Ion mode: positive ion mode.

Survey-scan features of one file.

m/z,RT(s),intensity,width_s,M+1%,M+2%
934.502,1025,2.3e1,4,-,-
751.531,1025,2.1e1,3,-,-
595.586,1026,4.6e1,15,-,-
563.525,1026,4.3e1,14,-,-
574.528,1026,3.8e1,4,-,-
528.409,1026,2.3e1,5,-,-
694.483,1026,1.9e1,4,-,-
401.283,1026,4.9e1,11,-,-
561.495,1026,4.4e1,6,-,-
601.539,1026,4.2e1,6,-,-
512.517,1026,3.7e1,5,-,-
399.306,1026,3.3e1,4,-,-
509.480,1026,2.5e1,5,-,-
542.564,1026,2.1e1,6,-,-
544.479,1026,2.0e1,6,-,-
540.535,1027,5.1e1,5,-,-
660.637,1027,4.6e1,5,-,-
581.573,1027,4.5e1,9,-,-
560.507,1027,3.5e1,11,-,-
893.478,1027,3.2e1,5,72,-
420.330,1027,1.2e1,6,-,-
658.610,1027,4.4e1,6,-,-
853.447,1027,3.0e1,11,-,-
265.959,1027,2.5e1,5,-,-
653.670,1027,2.5e1,8,-,-
112.088,1027,2.3e1,3,-,-
616.565,1028,5.1e1,11,-,-
602.549,1028,4.6e1,11,-,-
551.530,1028,4.5e1,9,-,-
692.692,1028,4.5e1,4,-,-
548.504,1028,4.4e1,7,-,-
575.519,1028,3.6e1,9,-,-
645.605,1028,3.6e1,6,-,-
684.644,1028,3.2e1,6,-,-
217.101,1028,3.0e1,7,-,-
327.258,1028,1.6e1,4,-,-
577.550,1028,4.0e1,4,-,-
649.622,1028,3.7e1,6,-,-
642.586,1028,3.5e1,11,-,-
570.577,1028,3.2e1,5,-,-
599.516,1028,2.9e1,4,-,-
519.445,1028,1.6e1,4,-,-
723.459,1028,9.7e0,4,-,-
676.662,1029,4.8e1,4,-,-
548.513,1029,4.8e1,13,-,-
146.984,1029,3.8e1,4,-,-
699.621,1029,2.8e1,3,-,-
129.989,1029,2.1e1,9,-,-
693.708,1029,2.0e1,4,-,-
574.519,1029,4.8e1,4,-,-
526.526,1029,4.5e1,5,-,-
647.614,1029,3.8e1,7,-,-
539.512,1029,3.7e1,3,-,-
508.481,1029,2.8e1,6,-,-
678.671,1030,3.9e1,3,-,-
584.495,1030,3.1e1,3,-,-
217.106,1030,2.9e1,7,-,-
523.492,1030,2.3e1,4,-,-
630.590,1030,4.8e1,8,-,-
547.487,1030,3.7e1,5,-,-
371.277,1030,2.8e1,4,-,-
103.959,1030,2.7e1,10,-,-
719.552,1030,2.5e1,6,-,-
341.270,1030,2.1e1,4,-,-
744.722,1030,1.7e1,5,-,-
607.586,1031,4.5e1,19,-,-
621.606,1031,4.5e1,11,-,-
563.514,1031,4.3e1,6,-,-
584.612,1031,2.8e1,3,-,-
586.527,1031,2.7e1,4,-,-
573.500,1031,2.6e1,5,-,-
519.463,1031,2.3e1,7,-,-
494.466,1031,2.0e1,3,-,-
484.385,1031,1.7e1,4,-,-
158.964,1031,1.5e1,6,-,-
407.340,1031,1.2e1,4,-,-
149.026,1031,9.1e0,4,-,-
591.554,1032,5.0e1,10,-,-
399.308,1032,4.8e1,11,-,-
313.234,1032,3.8e1,19,-,-
640.575,1032,2.8e1,3,-,-
626.653,1032,2.5e1,4,-,-
105.955,1032,1.5e1,3,-,-
510.489,1032,4.0e1,7,-,-
520.482,1032,3.4e1,6,-,-
559.489,1032,2.6e1,4,-,-
556.448,1032,2.2e1,5,-,-
720.726,1032,2.0e1,6,-,-
369.396,1032,2.0e1,5,-,-
534.490,1033,4.2e1,7,-,-
628.578,1033,3.9e1,8,-,-
535.495,1033,3.6e1,9,-,-
521.465,1033,2.7e1,8,-,-
712.668,1033,2.5e1,5,-,-
518.452,1033,2.1e1,4,-,-
687.648,1033,2.0e1,4,-,-
261.129,1033,1.6e1,3,-,-
643.569,1034,3.7e1,4,-,-
146.980,1034,3.3e1,7,-,-
112.087,1034,3.2e1,13,-,-
355.282,1034,3.1e1,11,-,-
702.540,1034,2.3e1,6,-,-
542.558,1034,3.3e1,4,-,-
551.524,1034,3.2e1,4,-,-
591.546,1035,4.5e1,4,-,-
603.546,1035,4.4e1,3,-,-
357.261,1035,4.1e1,10,-,-
609.607,1035,3.9e1,3,-,-
553.542,1035,3.8e1,9,-,-
545.472,1035,3.0e1,10,-,-
726.694,1035,1.5e1,4,-,-
553.531,1035,4.6e1,8,-,-
569.580,1035,2.9e1,5,-,-
611.501,1035,2.5e1,6,-,-
679.692,1035,2.1e1,5,-,-
511.487,1035,1.9e1,5,-,-
392.283,1035,1.0e1,4,-,-
638.654,1036,5.0e1,5,-,-
146.984,1036,4.5e1,12,-,-
570.479,1036,4.1e1,6,-,-
692.697,1036,3.6e1,9,-,-
575.413,1036,3.5e1,8,-,-
575.525,1036,3.1e1,7,-,-
304.974,1036,2.1e1,5,-,-
637.643,1036,4.2e1,3,-,-
589.533,1036,3.8e1,5,-,-
702.683,1036,3.5e1,6,-,-
102.129,1036,3.2e1,23,-,-
528.534,1036,2.0e1,7,-,-
492.429,1036,1.7e1,4,-,-
563.522,1037,5.0e1,6,-,-
546.490,1037,3.7e1,5,-,-
539.530,1037,3.0e1,9,-,-
498.496,1037,2.4e1,4,-,-
605.572,1037,3.8e1,9,-,-
555.556,1037,3.0e1,4,-,-
661.646,1037,2.0e1,5,-,-
366.320,1037,2.0e1,6,-,-
528.409,1037,1.8e1,8,-,-
672.506,1037,1.5e1,4,-,-
579.558,1038,4.8e1,21,-,-
443.331,1038,4.7e1,22,-,-
611.615,1038,3.8e1,4,-,-
556.563,1038,3.0e1,4,-,-
526.428,1038,2.6e1,4,-,-
585.497,1038,2.5e1,5,-,-
407.318,1038,1.0e1,6,-,-
537.496,1038,3.8e1,3,-,-
547.481,1038,3.1e1,9,-,-
702.406,1039,4.1e1,7,-,-
704.690,1039,3.6e1,7,-,-
429.304,1039,2.7e1,3,-,-
226.952,1039,1.8e1,4,-,-
487.363,1039,4.7e1,9,-,-
644.602,1039,3.9e1,6,-,-
584.596,1039,3.2e1,3,-,-
1357.917,1039,1.6e1,4,-,-
1349.838,1039,1.5e1,5,-,-
734.559,1039,1.3e1,3,-,-
149.932,1039,1.2e1,5,-,-
401.294,1040,4.6e1,5,-,-
554.561,1040,4.5e1,4,-,-
672.639,1040,3.7e1,3,-,-
573.503,1040,3.1e1,10,-,-
651.639,1040,3.0e1,3,-,-
663.653,1040,3.0e1,5,-,-
588.537,1040,4.8e1,10,-,-
623.612,1040,4.1e1,6,-,-
1347.879,1040,3.7e1,4,95,-
704.703,1040,3.0e1,6,-,-
508.469,1040,2.7e1,3,-,-
415.301,1040,2.3e1,3,-,-
529.438,1040,2.2e1,4,-,-
667.693,1040,1.6e1,4,-,-
541.560,1040,1.6e1,4,-,-
756.691,1040,1.3e1,4,-,-
574.519,1041,5.0e1,6,-,-
658.630,1041,4.3e1,6,-,-
526.539,1041,3.3e1,6,-,-
680.688,1041,2.6e1,5,-,-
558.493,1041,2.5e1,6,-,-
738.530,1041,2.1e1,5,-,-
685.635,1041,1.7e1,5,-,-
635.434,1041,1.5e1,3,-,-
646.604,1041,5.0e1,4,-,-
520.470,1041,3.4e1,4,-,-
615.555,1041,3.0e1,4,-,-
559.497,1041,2.6e1,4,-,-
537.509,1041,2.5e1,3,-,-
677.472,1041,1.7e1,5,-,-
666.452,1041,1.5e1,4,-,-
430.304,1041,1.4e1,4,-,-
495.467,1041,1.2e1,3,-,-
538.525,1042,5.0e1,7,-,-
609.609,1042,3.5e1,5,-,-
627.563,1042,2.5e1,5,-,-
129.990,1042,2.1e1,16,-,-
507.469,1042,2.1e1,2,-,-
509.474,1042,1.7e1,2,-,-
748.760,1042,1.2e1,3,-,-
